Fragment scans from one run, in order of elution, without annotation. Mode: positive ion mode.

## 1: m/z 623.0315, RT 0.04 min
540.004   100%
623.035   99%
477.989   61%
558.022   54%
351.961   39%
393.974   26%
541.012   22%
475.992   21%
248.990   21%
228.930   19%
100.001   19%
97.997   18%
312.924   18%
455.987   17%

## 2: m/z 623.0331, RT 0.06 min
623.030   100%
540.007   56%
477.994   32%
415.971   24%
558.022   22%
393.975   14%
270.980   13%
308.931   11%
83.034   10%
245.955   10%
332.957   10%
333.948   10%
470.430   10%
621.432   10%

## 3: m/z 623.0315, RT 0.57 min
623.030   100%
540.007   57%
393.969   52%
477.989   43%
331.950   33%
558.016   27%
455.988   27%
415.968   22%
541.013   21%
475.994   20%
300.857   17%
349.960   16%
457.993   16%
411.980   16%

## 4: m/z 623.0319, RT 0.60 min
540.007   100%
623.033   89%
477.987   47%
475.997   41%
558.014   31%
290.931   21%
415.984   21%
289.944   20%
351.964   19%
478.993   19%
451.925   18%
331.955   17%
344.809   16%
112.003   15%

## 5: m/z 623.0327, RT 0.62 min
540.002   100%
623.030   98%
477.991   55%
393.970   27%
413.988   20%
558.021   20%
601.744   19%
331.954   18%
541.006   17%
455.978   17%
475.993   17%
158.972   16%
476.064   15%
370.802   15%

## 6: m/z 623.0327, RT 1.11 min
623.031   100%
540.006   73%
267.947   31%
558.010   30%
393.970   28%
415.961   24%
477.991   23%
290.926   22%
457.972   21%
475.992   18%
602.993   17%
456.000   17%
347.039   15%
404.464   15%

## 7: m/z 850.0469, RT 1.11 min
808.002   100%
809.997   20%
809.017   20%
809.009   17%
807.082   16%
232.090   16%
697.832   13%
175.984   12%
295.192   12%
439.066   12%
808.084   12%
239.092   11%
634.768   10%
497.856   9%

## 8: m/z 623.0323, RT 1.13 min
623.028   100%
540.007   99%
477.992   39%
520.003   31%
455.985   31%
558.021   29%
415.976   27%
458.977   22%
475.999   20%
331.955   19%
584.914   18%
267.936   17%
392.973   17%
398.878   17%

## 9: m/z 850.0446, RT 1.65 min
808.001   100%
808.999   30%
355.218   15%
317.203   15%
229.014   14%
672.957   14%
373.072   13%
713.860   12%
791.006   12%
656.150   11%
376.936   11%
752.339   11%
496.318   10%
483.799   9%

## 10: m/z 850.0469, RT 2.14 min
808.000   100%
809.003   42%
580.973   13%
644.884   11%
549.208   11%
337.160   10%
525.456   10%
401.873   9%
812.988   9%
517.218   9%
543.961   9%
575.515   9%
572.885   8%
693.841   8%

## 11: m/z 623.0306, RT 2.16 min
623.030   100%
540.005   52%
477.991   37%
558.016   29%
475.997   20%
541.008   19%
455.985   18%
393.968   17%
413.982   16%
354.963   14%
602.011   14%
211.972   13%
331.950   13%
352.936   13%

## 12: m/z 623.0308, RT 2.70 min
540.005   100%
623.033   73%
477.991   55%
393.974   44%
455.986   39%
413.976   37%
558.017   34%
541.018   31%
331.951   29%
475.991   25%
395.967   25%
233.911   24%
311.944   19%
99.997   19%

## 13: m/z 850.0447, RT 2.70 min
808.000   100%
118.088   17%
115.043   16%
809.003   15%
506.855   12%
580.212   11%
138.053   11%
810.023   11%
468.905   10%
539.118   9%
648.879   9%
456.850   9%
584.957   8%
765.950   8%

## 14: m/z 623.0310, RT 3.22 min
623.030   100%
540.006   87%
269.939   34%
477.986   31%
112.950   24%
558.019   24%
290.920   22%
274.931   21%
478.985   21%
463.082   20%
602.027   20%
601.783   20%
229.984   20%
415.967   19%

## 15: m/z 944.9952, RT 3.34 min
297.162   100%
944.989   63%
185.093   51%
313.053   48%
494.313   45%
227.093   44%
760.392   43%
115.087   43%
256.070   41%
883.405   39%
729.930   38%
655.091   36%
607.139   35%
689.346   35%

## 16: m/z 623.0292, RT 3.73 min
623.031   100%
540.012   62%
477.988   38%
455.989   36%
558.019   33%
186.969   27%
291.943   24%
188.978   20%
415.967   19%
185.096   19%
415.997   19%
539.940   19%
428.875   18%
289.942   18%

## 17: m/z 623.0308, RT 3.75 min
623.029   100%
540.004   93%
477.985   46%
415.964   29%
541.006   29%
413.968   23%
373.961   23%
475.993   22%
455.985   19%
542.002   18%
290.933   17%
149.013   17%
351.957   17%
558.013   16%

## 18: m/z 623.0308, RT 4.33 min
540.004   100%
623.034   87%
475.991   69%
477.987   52%
415.969   49%
353.960   37%
393.978   27%
296.193   26%
289.949   25%
206.969   24%
353.000   24%
367.879   24%
456.979   23%
370.951   23%

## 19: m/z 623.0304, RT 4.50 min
623.032   100%
540.006   60%
558.016   27%
477.992   22%
329.957   18%
475.995   18%
415.970   17%
353.959   17%
255.927   16%
594.568   16%
289.946   15%
470.904   15%
494.004   15%
85.082   15%

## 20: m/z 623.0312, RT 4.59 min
623.030   100%
540.006   90%
558.015   60%
541.005   35%
477.992   31%
349.960   30%
411.982   27%
475.998   27%
393.968   26%
455.990   24%
333.953   20%
413.979   19%
351.965   18%
331.953   17%

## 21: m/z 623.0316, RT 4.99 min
623.033   100%
540.009   69%
455.986   65%
476.001   37%
558.015   30%
331.962   30%
351.960   25%
393.965   23%
473.924   23%
206.968   21%
310.729   19%
237.059   19%
329.196   19%
476.980   19%

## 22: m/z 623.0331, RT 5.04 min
623.032   100%
540.009   60%
602.032   26%
475.999   26%
309.948   23%
558.011   22%
477.990   21%
541.013   19%
195.866   18%
268.978   18%
620.189   16%
204.980   16%
471.025   16%
192.076   15%

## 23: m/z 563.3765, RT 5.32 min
563.375   100%
100.076   14%
179.128   14%
310.309   13%
340.196   13%
249.035   11%
479.231   10%
214.156   10%
120.081   9%
198.865   9%
389.874   8%
402.252   7%
559.025   7%
446.982   7%

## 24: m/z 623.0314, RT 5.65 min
477.989   100%
621.418   78%
540.006   71%
623.035   59%
558.019   57%
475.992   41%
413.977   39%
393.971   39%
331.956   34%
384.059   26%
243.939   24%
376.030   24%
120.083   24%
325.204   24%

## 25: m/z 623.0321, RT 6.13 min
623.031   100%
477.987   72%
540.002   49%
413.979   25%
455.994   25%
393.977   22%
541.019   20%
164.968   19%
558.011   19%
183.089   18%
292.926   18%
366.170   17%
237.987   16%
448.787   16%

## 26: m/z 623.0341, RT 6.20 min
540.002   100%
623.033   79%
477.990   38%
455.988   33%
413.977   32%
457.992   28%
415.965   27%
540.089   23%
399.784   22%
177.114   22%
269.940   21%
238.889   20%
558.023   20%
355.671   20%

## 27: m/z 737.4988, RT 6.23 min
184.076   100%
737.501   34%
185.073   21%
115.038   16%
166.170   16%
124.999   15%
514.911   14%
483.781   13%
278.900   13%
734.561   13%
243.061   13%
169.049   12%
208.880   12%
211.090   12%

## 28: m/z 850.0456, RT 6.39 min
807.999   100%
809.004   49%
410.253   18%
115.045   15%
130.092   15%
241.103   13%
367.140   13%
184.077   12%
454.253   12%
666.486   12%
229.141   12%
389.219   12%
693.972   12%
114.000   11%

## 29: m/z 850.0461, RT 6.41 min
807.997   100%
809.006   21%
808.103   20%
184.071   15%
228.134   15%
280.839   15%
302.143   15%
152.110   15%
300.134   14%
498.854   14%
573.875   14%
683.492   13%
399.343   13%
120.971   13%

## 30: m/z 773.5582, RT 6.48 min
184.075   100%
129.108   16%
535.252   16%
80.955   16%
99.083   16%
185.076   14%
603.532   13%
117.094   12%
337.269   12%
279.156   11%
633.601   11%
273.101   11%
353.276   11%
629.555   11%

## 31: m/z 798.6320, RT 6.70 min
184.077   100%
798.629   18%
195.011   17%
185.074   16%
182.982   14%
265.271   14%
337.265   14%
510.275   13%
515.384   13%
762.311   13%
154.169   12%
489.239   12%
242.155   12%
470.270   12%

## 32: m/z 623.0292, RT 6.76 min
623.027   100%
540.003   62%
477.989   47%
413.982   46%
558.013   45%
541.019   28%
332.946   27%
331.953   26%
313.102   24%
358.394   24%
248.922   23%
393.963   23%
109.102   22%
370.947   22%

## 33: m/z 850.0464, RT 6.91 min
807.997   100%
184.071   34%
809.001   28%
175.135   19%
662.632   11%
136.077   9%
196.866   9%
265.264   9%
419.239   9%
213.169   8%
349.223   8%
809.167   8%
640.389   8%
499.040   7%

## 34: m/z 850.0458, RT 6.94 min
808.002   100%
808.997   26%
662.565   16%
184.076   12%
102.063   11%
97.997   11%
808.156   11%
812.415   11%
759.942   11%
808.105   11%
307.266   10%
810.007   10%
118.094   10%
233.172   10%

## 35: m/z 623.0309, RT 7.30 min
623.027   100%
558.016   89%
540.009   82%
477.983   54%
122.060   43%
415.990   41%
120.081   40%
494.990   37%
490.211   36%
475.994   35%
186.967   33%
214.127   32%
291.956   32%
620.619   32%

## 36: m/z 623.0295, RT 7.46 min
623.032   100%
540.004   49%
351.955   27%
136.014   22%
558.019   21%
533.387   20%
393.970   19%
270.924   18%
227.930   17%
333.954   17%
518.295   16%
186.082   16%
498.982   16%
288.941   15%

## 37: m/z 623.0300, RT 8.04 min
540.012   100%
623.029   70%
393.970   40%
541.019   40%
351.963   38%
558.014   36%
227.999   35%
477.993   34%
264.986   30%
333.959   29%
120.005   28%
455.249   27%
103.005   26%
268.926   26%

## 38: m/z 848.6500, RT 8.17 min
184.076   100%
807.995   98%
809.008   33%
661.610   20%
790.533   14%
704.564   13%
389.305   12%
786.551   12%
788.542   11%
791.525   11%
159.100   10%
845.700   10%
175.133   10%
185.058   10%

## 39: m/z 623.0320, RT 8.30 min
539.995   100%
160.115   83%
351.966   79%
620.378   68%
336.948   58%
620.971   58%
176.065   55%
263.142   55%
287.949   53%
384.394   52%
331.960   51%
168.007   50%
188.975   49%
528.353   49%

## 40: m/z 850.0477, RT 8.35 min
184.075   100%
808.001   47%
185.077   17%
809.005   13%
184.110   11%
147.177   11%
186.101   10%
95.016   9%
86.099   9%
125.004   9%
233.154   9%
280.276   8%
592.544   8%
774.577   8%

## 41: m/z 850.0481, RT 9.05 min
184.075   100%
808.005   85%
850.043   33%
846.634   25%
847.700   23%
794.600   22%
185.066   18%
184.110   17%
847.642   17%
661.603   16%
281.993   16%
138.065   15%
806.856   14%
125.008   14%

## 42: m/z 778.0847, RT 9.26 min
184.074   100%
774.617   28%
775.606   18%
185.079   15%
389.302   12%
776.560   7%
186.080   7%
361.284   6%
339.283   6%
606.558   6%
637.542   5%
604.530   5%
603.541   5%

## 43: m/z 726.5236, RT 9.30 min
339.290   100%
337.274   85%
117.095   60%
184.072   50%
587.532   43%
338.277   41%
361.273   41%
589.550   28%
722.594   28%
392.294   26%
175.135   25%
669.449   24%
233.170   23%
723.590   21%

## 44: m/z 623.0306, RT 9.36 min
623.037   100%
558.013   84%
264.268   70%
540.006   69%
184.085   62%
475.991   61%
233.172   49%
148.121   45%
302.283   44%
574.380   44%
89.050   42%
182.968   41%
413.973   41%
439.708   39%

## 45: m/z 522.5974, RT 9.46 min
522.595   100%
273.321   14%
489.802   12%
373.072   12%
381.331   12%
507.732   12%
351.172   10%
520.594   10%
184.075   10%
310.323   10%
254.279   9%
86.098   9%
172.962   9%
237.156   8%

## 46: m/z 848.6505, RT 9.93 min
184.075   100%
807.991   21%
848.651   15%
845.619   10%
846.636   9%
787.556   8%
284.008   6%
146.982   6%
846.749   6%
809.011   5%
788.598   5%
185.079   5%
268.010   5%
844.616   5%

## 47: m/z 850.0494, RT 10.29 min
184.075   100%
807.998   37%
788.573   16%
847.229   10%
185.076   10%
808.999   9%
847.684   9%
193.063   9%
270.859   9%
176.828   8%
391.921   8%
563.622   8%
595.878   8%
125.000   8%

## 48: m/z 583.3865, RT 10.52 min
299.308   100%
583.380   68%
538.539   63%
537.530   57%
281.293   49%
283.291   42%
101.067   37%
186.120   36%
282.278   34%
541.030   33%
537.651   30%
563.385   29%
563.513   29%
137.097   28%

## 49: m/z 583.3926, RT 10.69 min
299.304   100%
537.532   93%
583.385   82%
282.280   55%
281.297   50%
538.537   43%
157.113   40%
215.144   40%
535.534   35%
242.139   33%
371.235   33%
331.211   31%
581.277   31%
496.570   28%

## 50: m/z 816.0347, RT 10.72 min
184.075   100%
814.530   33%
812.601   26%
87.050   25%
203.130   18%
229.141   18%
207.998   18%
157.101   17%
707.443   14%
345.235   13%
176.134   12%
145.087   12%
313.303   12%
201.125   12%

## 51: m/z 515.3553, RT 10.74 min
515.355   100%
252.965   17%
109.102   16%
256.263   15%
413.011   13%
176.060   13%
207.137   11%
304.988   11%
470.344   11%
495.321   11%
411.272   10%
513.387   10%
454.973   10%
399.108   10%

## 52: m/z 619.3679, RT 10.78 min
619.375   100%
616.584   23%
573.363   20%
559.525   19%
264.268   18%
615.571   18%
389.226   15%
292.051   14%
617.449   13%
617.579   13%
388.250   13%
297.893   12%
270.980   12%
215.039   12%

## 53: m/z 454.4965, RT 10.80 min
452.481   100%
454.495   42%
258.276   32%
254.286   26%
255.288   20%
162.060   18%
436.490   17%
135.126   17%
256.264   17%
229.240   14%
293.088   14%
197.147   14%
228.230   14%
227.254   14%

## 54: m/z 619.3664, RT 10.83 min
619.362   100%
540.006   40%
236.237   21%
280.992   16%
256.261   16%
574.361   16%
249.154   16%
147.114   15%
291.233   14%
489.385   14%
350.216   14%
573.357   13%
282.280   13%
252.261   12%

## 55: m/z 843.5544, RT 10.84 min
843.555   100%
200.125   65%
184.075   49%
203.134   49%
87.047   48%
229.144   40%
258.163   37%
287.188   29%
631.392   28%
840.549   24%
215.147   23%
175.886   21%
316.209   20%
389.270   20%

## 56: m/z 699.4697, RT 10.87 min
184.073   100%
339.286   64%
175.136   32%
87.045   29%
186.125   27%
697.517   19%
200.126   18%
139.078   17%
559.509   16%
229.150   16%
695.555   16%
233.184   15%
359.106   15%
184.099   15%

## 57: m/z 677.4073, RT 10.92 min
677.404   100%
508.943   22%
675.477   17%
399.323   17%
675.435   16%
663.444   16%
203.126   16%
616.427   15%
631.399   14%
535.253   14%
421.412   14%
520.597   13%
292.932   13%
499.942   13%

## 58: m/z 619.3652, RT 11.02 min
619.367   100%
477.992   59%
264.267   48%
616.583   38%
87.048   34%
266.279   32%
397.240   31%
282.273   30%
257.271   28%
284.264   28%
617.432   28%
282.196   25%
130.170   24%
336.977   24%

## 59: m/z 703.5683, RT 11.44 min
184.074   100%
447.167   12%
355.068   12%
689.606   12%
471.145   11%
699.644   11%
265.173   11%
314.282   11%
148.034   11%
155.178   11%
46.930   11%
104.103   11%
185.080   10%
392.291   10%

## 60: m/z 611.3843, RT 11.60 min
609.336   100%
87.044   17%
315.312   17%
603.408   14%
591.606   13%
608.619   13%
186.122   12%
611.385   12%
151.080   12%
256.974   12%
385.912   11%
231.194   11%
268.300   11%
389.238   11%

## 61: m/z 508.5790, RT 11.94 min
508.575   100%
256.267   22%
248.159   21%
132.092   16%
191.182   14%
257.105   14%
233.072   13%
254.298   13%
206.089   12%
226.249   12%
254.277   12%
271.321   12%
184.891   12%
104.973   11%

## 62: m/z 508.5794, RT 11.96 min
508.578   100%
248.164   21%
136.039   18%
371.170   18%
256.268   15%
284.299   14%
132.083   12%
240.271   11%
226.256   11%
287.181   11%
119.092   10%
254.249   10%
454.782   10%
160.032   10%

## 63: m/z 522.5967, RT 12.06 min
522.597   100%
254.287   12%
282.280   7%
516.902   5%
282.316   5%
271.317   5%
287.146   4%
520.143   4%
520.637   4%
184.070   4%
381.325   3%
504.561   3%
507.535   3%
218.924   3%

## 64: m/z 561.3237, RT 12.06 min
561.327   100%
559.382   46%
559.516   33%
515.320   23%
278.246   16%
189.022   16%
431.935   13%
177.119   12%
535.294   12%
282.284   12%
469.314   12%
516.320   12%
255.237   10%
299.294   10%

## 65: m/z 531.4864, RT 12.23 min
531.486   100%
485.234   13%
349.759   13%
161.017   12%
411.268   12%
97.065   11%
404.260   10%
419.281   10%
449.032   10%
443.158   9%
319.150   9%
160.052   9%
468.281   9%
485.293   9%

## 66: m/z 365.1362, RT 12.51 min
200.092   100%
135.013   93%
147.063   88%
352.391   85%
318.138   83%
90.979   81%
324.322   71%
175.107   64%
170.962   58%
202.034   57%
319.174   54%
348.158   54%
305.165   51%
321.177   43%

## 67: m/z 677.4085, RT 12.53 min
677.407   100%
675.461   22%
616.984   18%
623.072   18%
265.264   17%
443.392   17%
607.384   17%
147.124   16%
619.346   16%
632.429   15%
261.172   14%
622.988   14%
180.893   13%
473.011   13%

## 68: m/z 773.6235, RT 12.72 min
184.075   100%
185.079   21%
164.007   11%
710.516   10%
146.982   8%
494.560   7%
242.033   7%
264.261   7%
358.985   6%
661.634   6%
733.498   6%
694.018   6%
718.636   6%
737.769   5%

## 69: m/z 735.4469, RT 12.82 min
735.452   100%
184.072   36%
242.285   21%
175.130   15%
204.969   14%
409.251   13%
733.511   12%
131.035   12%
365.968   12%
316.952   11%
185.080   11%
234.050   11%
425.847   10%
80.953   10%

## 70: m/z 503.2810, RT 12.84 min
503.285   100%
457.276   48%
399.236   20%
458.275   16%
168.077   16%
132.951   13%
217.081   13%
411.268   13%
224.087   12%
463.912   12%
302.083   11%
501.308   11%
90.981   11%
427.309   11%

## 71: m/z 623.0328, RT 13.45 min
623.032   100%
540.010   43%
413.980   30%
351.953   25%
558.017   25%
393.971   24%
456.005   21%
326.165   20%
435.976   20%
200.142   20%
290.931   19%
217.034   18%
428.809   18%
248.981   17%

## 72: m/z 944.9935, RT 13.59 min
944.988   100%
698.576   59%
749.804   55%
486.210   51%
758.774   49%
312.912   46%
158.854   43%
725.039   42%
345.144   37%
853.505   36%
811.287   35%
225.066   34%
751.803   34%
824.761   34%

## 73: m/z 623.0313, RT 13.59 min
540.002   100%
623.030   97%
415.971   62%
558.017   51%
477.991   44%
457.994   39%
147.954   39%
393.967   37%
413.974   35%
331.949   28%
470.196   26%
228.972   25%
270.012   24%
127.990   23%

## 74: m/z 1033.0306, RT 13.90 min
943.988   100%
526.502   18%
944.985   16%
115.036   14%
572.523   11%
857.721   11%
129.051   11%
893.874   11%
186.079   10%
767.070   10%
944.127   10%
650.204   10%
366.141   9%
384.140   9%

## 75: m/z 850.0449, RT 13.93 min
807.997   100%
809.000   37%
601.729   17%
808.088   15%
363.167   13%
431.679   12%
806.307   12%
476.814   12%
477.292   11%
660.249   11%
408.937   10%
596.725   10%
674.757   10%
806.674   10%

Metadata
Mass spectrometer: maXis
Run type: blank
Study: CF Strains ASM Media
MassIVE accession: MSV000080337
